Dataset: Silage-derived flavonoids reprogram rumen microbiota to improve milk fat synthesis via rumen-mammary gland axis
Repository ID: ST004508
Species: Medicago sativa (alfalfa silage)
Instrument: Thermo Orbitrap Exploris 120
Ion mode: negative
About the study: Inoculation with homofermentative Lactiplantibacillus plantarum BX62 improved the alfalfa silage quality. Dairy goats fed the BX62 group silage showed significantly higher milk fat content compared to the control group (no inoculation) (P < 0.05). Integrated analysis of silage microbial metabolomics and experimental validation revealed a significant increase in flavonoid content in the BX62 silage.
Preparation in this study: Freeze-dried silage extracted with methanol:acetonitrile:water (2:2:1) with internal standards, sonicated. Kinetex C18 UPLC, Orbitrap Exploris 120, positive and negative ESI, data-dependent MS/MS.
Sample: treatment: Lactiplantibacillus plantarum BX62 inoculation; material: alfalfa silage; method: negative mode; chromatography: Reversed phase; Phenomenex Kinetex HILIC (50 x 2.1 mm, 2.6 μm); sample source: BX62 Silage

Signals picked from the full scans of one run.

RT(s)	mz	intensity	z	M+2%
322	739.5247	1.5e6	1	-
322	813.4799	1.5e6	1	-
322	449.3099	1.5e6	-	-
322	321.2091	1.5e6	-	-
322	251.0947	1.5e6	-	-
322	691.4312	1.5e6	1	-
322	465.3047	1.4e6	-	-
322	829.5139	1.4e6	1	-
322	90.6097	1.4e6	-	-
322	447.2375	1.3e6	-	-
322	571.4343	1.2e6	-	-
322	733.4989	1.2e6	1	-
322	741.5396	1.1e6	-	-
322	76.2767	1.1e6	-	-
322	723.3032	1.0e6	1	-
322	725.5087	9.8e5	-	-
322	433.2341	1.8e6	-	-
322	414.2844	1.8e6	1	-
322	983.7274	1.7e6	1	-
322	569.4769	1.5e6	-	-
322	206.0814	1.5e6	-	-
322	971.7271	1.4e6	1	-
322	983.5170	1.3e6	1	-
322	387.2734	1.3e6	1	-
322	96.9597	9.9e5	-	-
323	563.5022	3.8e6	1	-
323	317.2238	6.7e6	1	31
323	297.2421	3.6e6	1	-
323	381.1719	1.6e6	1	-
323	317.1382	1.4e6	-	-
323	391.2505	1.4e6	-	-
323	1006.6399	1.2e6	1	21
324	393.2760	2.9e6	1	36
324	629.2827	1.5e6	1	-
324	499.3540	1.5e6	1	26
324	647.4421	1.7e6	1	43
324	583.4117	1.6e6	1	29
325	612.4743	3.5e6	1	29
325	307.2629	1.3e6	1	-
325	594.4635	2.3e6	1	39
325	639.4946	1.5e6	1	-
325	621.4826	1.2e6	1	-
325	326.2687	1.1e6	-	-
325	547.2554	1.0e6	-	-
326	599.5237	2.7e6	1	-
326	459.3460	1.4e6	1	-
326	495.3228	1.3e6	1	31
326	363.2655	8.2e6	1	36
326	390.2850	3.4e6	1	-
326	719.1462	1.3e6	1	78
326	746.1652	1.1e6	1	52
327	609.4276	2.2e6	1	33
327	636.4456	1.7e6	1	-
327	375.1829	1.3e6	-	-
327	366.2995	1.2e6	1	-
328	354.2996	5.4e6	1	-
328	590.4901	2.0e6	1	39
328	369.2742	1.4e6	1	-
328	617.5088	1.3e6	1	-
328	630.4848	2.7e6	-	-
328	390.2760	2.7e6	1	35
328	417.2954	2.1e6	1	-
328	657.5050	1.2e6	1	-
329	509.3388	2.4e6	1	28
329	462.2763	2.0e6	1	38
329	633.3654	7.6e6	1	11
329	426.2995	3.2e6	1	-
329	365.1622	2.1e6	-	-
329	489.2951	2.0e6	1	-
329	1025.4916	1.5e6	-	-
330	312.2531	1.8e6	1	-
330	513.2347	1.4e6	1	-
330	571.3140	1.1e6	1	-
330	468.2404	2.4e6	1	-
330	384.2738	2.0e6	1	-
330	528.2978	1.2e6	1	-
330	662.5033	1.1e6	1	-
331	1020.6557	3.7e6	1	18
331	392.2423	2.1e6	1	-
331	694.5057	1.1e6	1	-
331	461.1833	4.0e6	1	-
331	445.2213	2.8e6	-	-
331	716.5927	1.8e6	-	-
331	90.7232	1.4e6	-	-
331	430.3075	1.3e6	-	-
331	394.3309	1.2e6	1	-
331	574.4577	1.1e6	-	-
331	285.2422	1.0e6	-	-
331	457.3266	1.0e6	1	-
331	763.3517	1.8e6	1	-
332	295.2629	1.1e6	-	-
333	638.4614	2.2e6	1	-
333	601.4221	1.1e6	1	30
333	611.4429	2.6e6	1	39
333	748.4739	1.3e6	1	28
333	287.2215	4.2e6	-	-
333	356.2789	3.1e6	1	-
333	326.1862	3.0e6	-	-
333	687.3396	2.1e6	1	-
333	499.1625	2.1e6	1	-
